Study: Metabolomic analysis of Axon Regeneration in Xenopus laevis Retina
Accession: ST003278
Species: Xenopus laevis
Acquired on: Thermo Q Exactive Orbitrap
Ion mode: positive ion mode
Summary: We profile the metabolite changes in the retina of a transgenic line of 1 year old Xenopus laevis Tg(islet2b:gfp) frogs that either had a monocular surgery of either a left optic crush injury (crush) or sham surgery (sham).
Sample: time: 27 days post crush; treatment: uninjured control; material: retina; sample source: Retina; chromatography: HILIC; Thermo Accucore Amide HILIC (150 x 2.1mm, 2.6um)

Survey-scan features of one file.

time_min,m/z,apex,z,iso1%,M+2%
2.45,685.3909,4.5e5,1,34,-
2.45,277.0773,4.5e5,-,-,-
2.45,254.2837,4.5e5,-,-,-
2.45,428.3362,4.5e5,-,-,-
2.45,421.3164,4.4e5,-,-,-
2.45,400.3049,4.4e5,-,-,-
2.45,222.1695,4.4e5,-,-,-
2.45,437.2348,4.3e5,1,31,-
2.45,322.1347,4.3e5,-,-,-
2.45,121.9745,4.3e5,-,-,-
2.45,71.0821,4.3e5,-,-,-
2.45,405.0526,4.2e5,-,-,-
2.45,342.2632,4.2e5,-,-,-
2.45,90.0918,4.2e5,-,-,-
2.45,272.2942,4.1e5,-,-,-
2.45,203.1752,4.1e5,-,-,-
2.45,497.2348,4.1e5,-,-,-
2.45,742.4488,4.0e5,1,46,-
2.45,347.1300,4.0e5,-,-,-
2.45,506.3233,4.0e5,1,46,-
2.45,172.1693,4.0e5,-,-,-
2.45,173.0781,3.9e5,-,-,-
2.45,483.1644,3.9e5,-,-,-
2.45,752.5147,3.9e5,1,49,-
2.45,144.1381,3.9e5,-,-,-
2.45,495.0895,3.9e5,-,-,-
2.45,160.1330,3.9e5,-,-,-
2.45,581.3649,3.9e5,-,-,-
2.45,126.1277,3.8e5,-,-,-
2.45,434.2659,3.8e5,-,-,-
2.45,173.1072,3.8e5,-,-,-
2.45,509.2866,3.7e5,-,-,-
2.45,416.2845,3.6e5,-,-,-
2.45,280.2993,3.6e5,-,-,-
2.45,129.1386,3.5e5,-,-,-
2.45,230.2474,3.5e5,-,-,-
2.45,359.2216,3.5e5,-,-,-
2.45,342.3361,3.4e5,-,-,-
2.45,786.4752,3.4e5,-,-,-
2.45,462.2972,3.4e5,-,-,-
2.45,122.0965,3.3e5,-,-,-
2.45,537.3387,3.3e5,-,-,-
2.45,200.2006,3.3e5,-,-,-
2.45,571.2998,3.3e5,-,-,-
2.45,280.1903,3.3e5,-,-,-
2.45,75.0940,3.3e5,-,-,-
2.45,334.2863,3.2e5,-,-,-
2.45,117.1023,3.2e5,-,-,-
2.45,328.3202,3.2e5,-,-,-
2.45,516.3885,3.1e5,-,-,-
2.45,283.1745,3.1e5,-,-,-
2.45,206.1020,3.1e5,-,-,-
2.45,90.9771,3.1e5,-,-,-
2.45,155.1443,3.0e5,-,-,-
2.45,286.3099,3.0e5,-,-,-
2.45,291.2158,3.0e5,-,-,-
2.45,200.2370,2.9e5,-,-,-
2.45,101.1077,2.8e5,-,-,-
2.45,719.3513,2.7e5,-,-,-
2.45,438.3780,2.7e5,-,-,-
2.45,480.2892,2.7e5,-,-,-
2.45,615.3258,2.7e5,-,-,-
2.45,425.2863,2.7e5,-,-,-
2.45,155.1540,2.7e5,-,-,-
2.45,511.0845,2.7e5,-,-,-
2.45,481.2609,2.6e5,-,-,-
2.45,625.3910,2.6e5,-,-,-
2.45,633.2967,2.6e5,-,-,-
2.45,340.3568,2.6e5,-,-,-
2.45,541.2609,2.5e5,-,-,-
2.45,405.2602,2.5e5,-,-,-
2.45,380.3365,2.4e5,-,-,-
2.45,376.3567,2.4e5,-,-,-
2.45,336.3101,2.4e5,-,-,-
2.45,210.1333,2.3e5,-,-,-
2.45,183.1620,2.3e5,-,-,-
2.45,91.0537,2.3e5,-,-,-
2.45,482.4039,2.2e5,-,-,-
2.45,354.2838,2.2e5,-,-,-
2.45,391.1927,2.2e5,-,-,-
2.45,439.2212,2.2e5,-,-,-
2.45,550.3497,2.2e5,-,-,-
2.45,128.1433,2.2e5,-,-,-
2.45,479.0946,2.2e5,-,-,-
2.45,729.4164,2.2e5,-,-,-
2.45,393.2854,2.1e5,-,-,-
2.45,424.3625,2.1e5,-,-,-
2.45,465.2604,2.0e5,-,-,-
2.45,589.2709,2.0e5,-,-,-
2.45,162.1274,1.9e5,-,-,-
2.45,303.1409,1.9e5,-,-,-
2.45,389.2501,1.9e5,-,-,-
2.45,209.2008,1.9e5,-,-,-
2.45,403.1927,1.9e5,-,-,-
2.45,525.2871,1.9e5,-,-,-
2.45,560.4143,1.9e5,-,-,-
2.45,129.1022,1.9e5,-,-,-
2.45,526.4303,1.9e5,-,-,-
2.45,394.3516,1.8e5,-,-,-
2.45,150.1275,1.8e5,-,-,-
2.45,417.2079,1.8e5,-,-,-
2.45,796.5400,1.8e5,-,-,-
2.45,608.3835,1.8e5,-,-,-
2.45,72.0814,1.7e5,-,-,-
2.45,156.0418,1.7e5,-,-,-
2.49,252.1435,2.4e5,-,-,-
2.49,278.2321,1.9e5,-,-,-
2.52,87.0920,2.2e6,-,-,-
2.52,79.9901,1.6e6,-,-,-
2.52,88.1124,1.4e6,-,-,-
2.52,115.1230,5.2e5,-,-,-
2.52,597.3378,4.0e5,-,-,-
2.52,374.2611,3.3e5,-,-,-
2.52,543.2470,3.2e5,-,-,-
2.52,331.2080,3.0e5,-,-,-
2.52,537.3379,2.9e5,-,-,-
2.52,233.0778,2.7e5,-,-,-
2.52,391.1922,2.3e5,-,-,-
2.52,87.7021,2.2e5,-,-,-
2.54,416.2839,2.3e5,-,-,-
2.54,560.4140,2.2e5,-,-,-
2.54,460.3100,1.8e5,-,-,-
2.68,83.0608,2.1e6,-,-,-
2.71,102.1280,2.5e6,-,-,-
2.71,273.1667,2.5e6,1,11,-
2.71,318.2785,2.4e6,1,21,-
2.71,111.0919,2.4e6,-,-,-
2.71,337.1456,2.4e6,1,21,-
2.71,313.3205,2.3e6,1,19,-
2.71,97.0764,2.3e6,-,-,-
2.71,261.1303,2.3e6,-,-,-
2.71,299.3048,2.2e6,1,22,-
2.71,576.4092,2.1e6,1,36,-
2.71,118.0863,2.1e6,-,-,-
2.71,314.3046,2.1e6,-,-,-
2.71,212.1488,2.1e6,-,-,-
2.71,240.1800,2.1e6,-,-,-
2.71,348.3254,2.1e6,-,-,-
2.71,270.3149,2.0e6,1,18,-
2.71,305.1564,2.0e6,-,-,-
2.71,620.4356,2.0e6,-,-,-
2.71,285.2895,1.9e6,1,20,-
2.71,488.3572,1.8e6,1,26,-
2.71,476.3056,1.7e6,-,-,-
2.71,366.2914,1.7e6,-,-,-
2.71,312.2890,1.6e6,-,-,-
2.71,118.1227,1.6e6,-,-,-
2.71,258.2784,1.6e6,-,-,-
2.71,182.1901,1.6e6,1,17,-
2.71,270.2787,1.6e6,-,-,-
2.71,374.2615,1.5e6,-,-,-
2.71,349.1825,1.5e6,-,-,-
2.71,74.0958,1.5e6,-,-,-
2.71,308.2425,1.5e6,1,15,-
2.71,330.1991,1.4e6,1,14,-
2.71,196.2057,1.4e6,-,-,-
2.71,114.1278,1.4e6,-,-,-
2.71,132.1018,1.4e6,-,-,-
2.71,195.1489,1.3e6,-,-,-
2.71,664.4616,1.3e6,1,48,-
2.71,610.3704,1.3e6,-,-,-
2.71,242.2837,1.3e6,-,-,-
2.71,566.3444,1.3e6,1,43,38
2.71,338.2600,1.3e6,1,17,26
2.71,365.1565,1.3e6,-,-,-
2.71,277.1135,1.3e6,-,-,-
2.71,354.4086,1.2e6,-,-,-
2.71,296.2940,1.2e6,-,-,-
2.71,328.2322,1.2e6,-,-,-
2.71,106.0459,1.2e6,-,-,-
2.71,393.2084,1.2e6,-,-,-
2.71,374.3409,1.1e6,-,-,-
2.71,522.3182,1.1e6,1,24,-
2.71,388.2408,1.1e6,-,-,-
2.71,388.3929,1.1e6,-,-,-
2.71,91.0545,1.1e6,-,-,-
2.71,654.3964,1.1e6,-,-,-
2.71,520.3318,1.1e6,1,28,-
2.71,193.1333,1.1e6,-,-,-
2.71,144.9819,1.0e6,-,-,-
2.71,268.2110,9.7e5,-,-,-
2.71,127.1230,9.7e5,-,-,-
2.71,409.1824,9.2e5,-,-,-
2.71,641.3647,9.2e5,-,-,-
2.71,453.2087,9.0e5,-,-,-
2.71,597.3382,8.8e5,1,48,-
2.71,587.2736,8.4e5,-,-,-
2.71,698.4229,8.4e5,-,-,-
2.71,101.1076,8.2e5,-,-,-
2.71,321.1303,8.1e5,-,-,-
2.71,251.1847,8.1e5,-,-,-
2.71,155.1176,8.0e5,-,-,-
2.71,277.1043,7.9e5,-,-,-
2.71,708.4879,7.9e5,1,51,-
2.71,302.2836,7.9e5,-,-,-
2.71,313.1978,7.8e5,-,-,-
2.71,685.3911,7.7e5,-,-,-
2.71,631.2997,7.6e5,-,-,-
2.71,336.2363,7.5e5,-,-,-
2.71,296.2424,7.4e5,-,-,-
2.71,116.1071,7.2e5,-,-,-
2.71,132.0031,7.0e5,-,-,-
2.71,97.0400,7.0e5,-,-,-
2.71,330.3146,7.0e5,-,-,-
2.71,153.1383,6.9e5,-,-,-
2.71,158.1537,6.9e5,-,-,-
2.71,71.0821,6.9e5,-,-,-
2.71,553.3123,6.8e5,-,-,-
2.71,752.5136,6.8e5,-,-,-
2.71,493.3126,6.6e5,-,-,-
2.71,228.2317,6.6e5,-,-,-
2.71,215.1250,6.5e5,-,-,-
2.71,581.3648,6.4e5,-,-,-
2.71,331.2082,6.3e5,-,-,-
2.71,478.2921,6.3e5,-,-,-
2.71,334.2864,6.2e5,-,-,-
2.71,537.3384,6.2e5,-,-,-
2.71,83.0596,6.2e5,-,-,-
2.71,233.0781,5.9e5,-,-,-
2.71,376.3565,5.7e5,-,-,-
2.71,675.3260,5.7e5,-,-,-
2.71,121.0163,5.7e5,-,-,-
2.71,400.3049,5.6e5,-,-,-
2.71,472.3623,5.6e5,-,-,-
2.71,497.2345,5.5e5,-,-,-
2.71,509.2864,5.5e5,-,-,-
2.71,437.2348,5.5e5,-,-,-
2.71,272.2941,5.4e5,-,-,-
2.71,371.0914,5.4e5,-,-,-
2.71,146.9801,5.3e5,-,-,-
2.71,372.2582,5.2e5,-,-,-
2.71,742.4486,5.1e5,1,40,-
2.71,729.4167,5.1e5,-,-,-
2.71,527.2733,5.1e5,-,-,-
2.71,278.0666,5.0e5,-,-,-
2.71,449.2862,4.7e5,-,-,-
2.71,543.2470,4.6e5,-,-,-
2.71,495.0892,4.6e5,-,-,-
2.71,159.1126,4.6e5,-,-,-
2.71,110.0715,4.5e5,-,-,-
2.71,203.1751,4.4e5,-,-,-
2.71,719.3519,4.2e5,-,-,-
2.71,387.0864,4.2e5,-,-,-
2.71,172.1692,4.2e5,-,-,-
2.71,119.1179,4.2e5,-,-,-
2.71,119.0854,4.1e5,-,-,-
2.71,608.3832,4.1e5,-,-,-
2.71,99.0556,4.1e5,-,-,-
2.71,144.1381,4.0e5,-,-,-
2.71,342.3359,4.0e5,-,-,-
2.71,91.0537,4.0e5,-,-,-
2.71,74.0951,4.0e5,-,-,-
2.71,126.1277,3.9e5,-,-,-
2.71,122.0965,3.8e5,-,-,-
2.71,350.1660,3.8e5,-,-,-
2.71,506.3231,3.7e5,-,-,-
2.71,786.4753,3.6e5,-,-,-
2.71,796.5399,3.6e5,-,-,-
2.71,391.1925,3.4e5,-,-,-
2.71,280.2994,3.3e5,-,-,-
2.71,350.3257,3.2e5,-,-,-
2.71,328.3200,3.2e5,-,-,-
2.71,242.2472,3.1e5,-,-,-
2.71,342.2630,3.0e5,-,-,-
2.71,576.4312,2.9e5,-,-,-
2.71,286.2731,2.9e5,-,-,-
2.71,244.1902,2.8e5,-,-,-
2.71,481.2608,2.8e5,-,-,-
2.71,342.1008,2.7e5,-,-,-
2.71,202.1797,2.6e5,-,-,-
2.71,165.1384,2.5e5,-,-,-
2.71,615.3257,2.4e5,-,-,-
2.71,138.0911,2.4e5,-,-,-
2.71,359.2217,2.4e5,-,-,-
2.71,291.2157,2.4e5,-,-,-
2.71,130.0861,2.4e5,-,-,-
2.71,445.3344,2.1e5,-,-,-
2.71,173.0781,2.0e5,-,-,-
2.77,836.5201,2.5e6,1,62,-
2.77,182.1033,2.3e6,-,-,-
2.77,838.5362,1.9e6,1,56,-
2.77,325.1537,1.6e6,-,-,-
2.77,774.5410,1.4e6,1,51,-
2.77,84.0578,1.1e6,-,-,-
2.77,748.5255,1.1e6,1,55,-
2.77,208.1175,1.1e6,-,-,-
2.77,284.3218,1.1e6,-,-,-
2.77,284.3384,1.0e6,-,-,-
2.77,79.9901,9.9e5,-,-,-
2.77,195.1223,8.4e5,-,-,-
2.77,180.0585,8.3e5,-,-,-
2.77,864.5509,8.0e5,1,42,-
2.77,300.2888,7.0e5,-,-,-
2.77,154.0719,6.9e5,-,-,-
2.77,133.0758,6.7e5,-,-,-
2.77,284.3193,6.7e5,-,-,-
2.77,866.5662,6.2e5,1,83,-
2.77,273.2611,6.1e5,-,-,-
2.77,198.0972,6.1e5,-,-,-
2.77,315.3079,4.8e5,-,-,-
2.77,345.2302,4.7e5,-,-,-
2.77,100.0395,4.3e5,-,-,-
2.77,301.2042,4.3e5,-,-,-
2.77,599.3886,3.9e5,-,-,-
2.77,564.3570,3.8e5,-,-,-
2.77,322.1344,3.8e5,-,-,-
2.77,287.3401,3.8e5,-,-,-
2.77,751.5439,3.7e5,-,-,-
2.77,434.2657,3.4e5,-,-,-
2.77,79.0296,3.3e5,-,-,-
2.77,272.2768,3.1e5,-,-,-
2.77,460.2678,3.1e5,-,-,-
2.77,206.1019,3.1e5,-,-,-
2.77,477.3086,2.9e5,-,-,-
2.77,355.4119,2.6e5,-,-,-
2.77,107.0606,2.4e5,-,-,-
2.77,562.4155,2.3e5,-,-,-
2.77,87.7057,2.0e5,-,-,-
2.77,394.3516,1.8e5,-,-,-
2.78,87.6977,1.8e5,-,-,-
2.80,100.0871,1.1e6,-,-,-
2.80,115.1230,9.1e5,-,-,-
2.80,444.3306,6.9e5,-,-,-
2.80,388.3926,6.1e5,-,-,-
2.80,288.2889,5.6e5,-,-,-
2.80,306.3056,5.0e5,-,-,-
2.80,200.2368,4.7e5,-,-,-
2.80,178.0719,4.6e5,-,-,-
2.80,277.0770,4.6e5,-,-,-
2.80,148.0965,4.5e5,-,-,-
2.80,533.3861,4.5e5,-,-,-
2.80,621.4385,4.5e5,-,-,-
2.80,284.3413,4.1e5,-,-,-
2.80,214.2524,4.0e5,-,-,-
2.80,239.1482,3.7e5,-,-,-
2.80,393.2081,3.7e5,-,-,-
2.80,777.5600,3.5e5,-,-,-
2.80,220.0898,3.3e5,-,-,-
2.80,252.1434,3.2e5,-,-,-
2.80,652.4094,3.1e5,-,-,-
2.80,433.2824,3.1e5,-,-,-
2.80,612.3665,3.1e5,-,-,-
2.80,336.2733,3.0e5,-,-,-
2.80,354.1476,2.8e5,-,-,-
2.80,389.2438,2.8e5,-,-,-
2.80,336.3099,2.7e5,-,-,-
2.80,550.6268,2.5e5,-,-,-
2.80,87.7018,2.5e5,-,-,-
2.80,812.5196,2.5e5,-,-,-
2.80,342.3720,2.2e5,-,-,-
2.80,103.0949,2.1e5,-,-,-
2.80,87.7036,1.9e5,-,-,-
2.84,789.3186,4.3e5,-,-,-
2.84,708.5091,3.4e5,-,-,-
2.84,321.2970,2.4e5,-,-,-
2.84,280.1900,2.3e5,-,-,-
2.84,87.7002,2.2e5,-,-,-
2.84,352.2523,2.1e5,-,-,-
2.87,149.0818,2.3e5,-,-,-
2.87,87.7008,2.1e5,-,-,-
2.89,71.0245,8.2e5,-,-,-
2.89,314.3406,4.0e5,-,-,-
2.89,750.5408,3.8e5,-,-,-
2.89,393.3806,2.3e5,-,-,-
2.89,274.2732,1.9e5,-,-,-
2.91,100.0871,1.5e6,-,-,-
2.91,87.6988,2.0e5,-,-,-
2.92,97.0399,2.5e6,-,-,-
2.92,790.5359,1.9e6,1,49,-
2.92,764.5203,1.6e6,-,-,-
2.92,776.5570,6.7e5,-,-,-
2.92,138.1217,3.3e5,-,-,-
2.94,768.5524,7.4e5,-,-,-
2.94,120.0555,3.5e5,-,-,-
2.94,722.5093,1.9e5,-,-,-
2.96,233.1741,2.3e5,-,-,-
2.96,259.2818,2.0e5,-,-,-
2.98,136.0502,4.8e5,-,-,-
2.98,332.2704,2.1e5,-,-,-
2.99,271.2735,1.9e6,-,-,-
2.99,130.1588,1.3e6,1,8,-
2.99,105.0425,1.2e6,-,-,-
2.99,452.2660,9.9e5,1,20,-
2.99,228.2316,8.8e5,1,19,-
2.99,166.0719,8.4e5,-,-,-
2.99,286.3095,8.1e5,-,-,-
2.99,766.5370,7.8e5,1,54,-
2.99,765.5237,6.4e5,-,-,-
2.99,208.1174,4.5e5,-,-,-
2.99,124.0868,4.2e5,-,-,-
2.99,769.5550,3.5e5,-,-,-
2.99,738.5041,3.3e5,-,-,-
2.99,430.3877,3.2e5,-,-,-
2.99,402.3565,3.1e5,-,-,-
2.99,428.3721,2.3e5,-,-,-
2.99,300.3162,1.9e5,-,-,-
2.99,433.2822,1.8e5,-,-,-
3.01,102.0551,2.5e6,-,-,-
3.01,84.0578,1.2e6,-,-,-
3.01,250.2005,6.0e5,1,18,-
